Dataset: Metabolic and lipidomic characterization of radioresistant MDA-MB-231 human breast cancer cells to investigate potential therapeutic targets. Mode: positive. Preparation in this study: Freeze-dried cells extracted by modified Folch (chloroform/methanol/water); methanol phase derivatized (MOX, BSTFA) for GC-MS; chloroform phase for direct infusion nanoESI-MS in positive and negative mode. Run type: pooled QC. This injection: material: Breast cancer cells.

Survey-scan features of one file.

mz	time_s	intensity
812.3	37	1.8e4
811.6	37	1.7e4
835.8	37	1.6e4
629.3	37	1.6e4
832.1	37	2.0e4
733.1	37	2.0e4
1072.6	37	1.5e4
639.9	37	1.5e4
1056.3	37	1.5e4
746.5	37	3.4e4
825.0	37	2.2e4
822.8	37	2.2e4
686.1	37	2.0e4
797.7	37	1.9e4
744.4	37	1.8e4
633.0	37	1.8e4
1007.1	37	1.6e4
643.3	37	1.6e4
809.6	37	1.6e4
1009.2	37	3.1e4
576.7	37	2.8e4
820.6	37	2.4e4
985.2	37	2.4e4
585.1	37	2.2e4
825.7	37	1.7e4
850.9	37	1.6e4
611.9	37	2.3e4
703.5	37	2.2e4
578.0	37	2.1e4
985.3	38	1.9e4
730.5	38	1.7e4
744.6	38	1.6e4
1170.2	38	1.6e4
782.5	38	2.9e4
774.9	38	2.4e4
944.0	38	1.6e4
832.8	38	2.4e4
896.1	38	1.9e4
596.0	38	1.5e4
986.8	38	1.5e4
746.7	38	2.7e4
795.8	38	2.3e4
624.9	38	2.2e4
768.2	38	2.0e4
809.6	38	1.9e4
686.3	38	1.7e4
591.6	38	1.7e4
826.8	38	1.6e4
686.9	38	1.6e4
720.4	38	3.4e4
594.1	38	2.4e4
721.3	38	2.3e4
595.8	38	1.9e4
578.4	38	3.2e4
783.4	38	2.0e4
1168.2	38	1.9e4
824.9	38	1.9e4
614.7	38	1.8e4
835.1	38	1.7e4
819.9	38	2.9e4
944.9	38	1.8e4
676.9	38	1.8e4
986.1	38	1.8e4
578.9	38	2.8e4
608.3	38	2.6e4
823.2	38	2.2e4
704.5	38	1.9e4
606.9	38	1.7e4
642.0	38	1.5e4
895.5	39	2.9e4
1037.5	39	1.7e4
686.0	39	1.5e4
834.2	39	2.3e4
626.9	39	2.0e4
1168.3	39	2.0e4
628.0	39	1.9e4
814.6	39	1.9e4
1041.3	39	1.6e4
773.6	39	1.6e4
1170.1	39	1.5e4
1072.0	39	1.5e4
610.9	39	3.3e4
823.3	39	2.0e4
748.5	39	1.8e4
822.2	39	1.8e4
1070.2	39	1.6e4
684.0	39	1.6e4
795.2	39	1.6e4
1019.7	39	1.5e4
799.8	39	3.3e4
614.9	39	2.2e4
838.5	39	1.5e4
718.5	39	2.3e4
774.4	39	2.0e4
679.9	39	1.5e4
630.8	39	1.9e4
622.7	39	1.6e4
758.1	39	2.6e4
564.1	39	2.2e4
719.6	39	1.9e4
612.2	39	1.8e4
522.5	39	1.8e4
843.0	39	1.7e4
562.7	40	2.4e4
590.9	40	1.7e4
734.6	40	3.0e4
1035.2	40	2.3e4
809.0	40	2.2e4
734.0	40	2.0e4
627.1	40	1.9e4
616.7	40	1.8e4
831.9	40	1.7e4
836.2	40	1.6e4
813.3	40	1.5e4
705.5	40	1.5e4
818.1	40	3.4e4
768.5	40	2.8e4
1014.4	40	2.4e4
747.4	40	2.0e4
625.0	40	2.0e4
776.3	40	1.7e4
684.0	40	1.6e4
790.8	40	1.6e4
812.6	40	1.6e4
1032.6	40	1.6e4
805.3	40	2.3e4
986.9	40	1.5e4
593.8	40	2.1e4
772.6	40	1.9e4
1055.2	40	1.8e4
805.6	40	1.6e4
522.6	40	1.5e4
595.3	40	1.9e4
759.1	40	3.1e4
785.6	40	3.0e4
610.5	40	2.9e4
577.3	40	2.1e4
1033.8	40	2.0e4
564.3	40	2.8e4
578.7	40	2.8e4
703.4	40	2.0e4
579.6	40	1.9e4
615.3	40	1.6e4
720.5	41	2.8e4
577.7	41	2.1e4
624.9	41	2.0e4
607.3	41	1.6e4
768.4	41	2.4e4
576.1	41	2.1e4
1008.6	41	2.0e4
796.5	41	1.8e4
797.0	41	1.8e4
780.5	41	1.5e4
746.4	41	2.9e4
785.0	41	2.5e4
608.2	41	2.0e4
1072.0	41	1.8e4
591.1	41	1.8e4
1013.8	41	2.4e4
508.6	41	2.3e4
577.2	41	1.6e4
505.5	41	1.5e4
985.2	41	2.6e4
759.0	41	2.6e4
628.0	41	1.9e4
1032.8	41	1.6e4
774.7	41	2.1e4
810.3	41	2.0e4
703.7	41	1.8e4
565.1	41	1.7e4
769.4	41	1.7e4
504.6	41	1.5e4
594.7	41	3.2e4
592.6	41	3.2e4
896.1	41	2.7e4
895.7	41	2.7e4
799.3	41	2.6e4
815.3	41	2.4e4
834.0	41	2.4e4
600.5	41	1.9e4
798.9	41	1.9e4
769.2	41	1.8e4
600.9	41	1.8e4
684.9	41	1.7e4
596.2	41	1.6e4
768.1	41	1.6e4
616.9	41	1.5e4
756.7	41	1.5e4
822.7	41	2.3e4
825.5	41	2.0e4
706.3	41	2.0e4
1039.1	41	1.8e4
705.4	41	1.7e4
597.1	41	1.6e4
1070.2	41	1.5e4
836.3	41	1.5e4
686.0	41	1.5e4
795.5	41	1.5e4
824.9	42	2.2e4
704.4	42	2.2e4
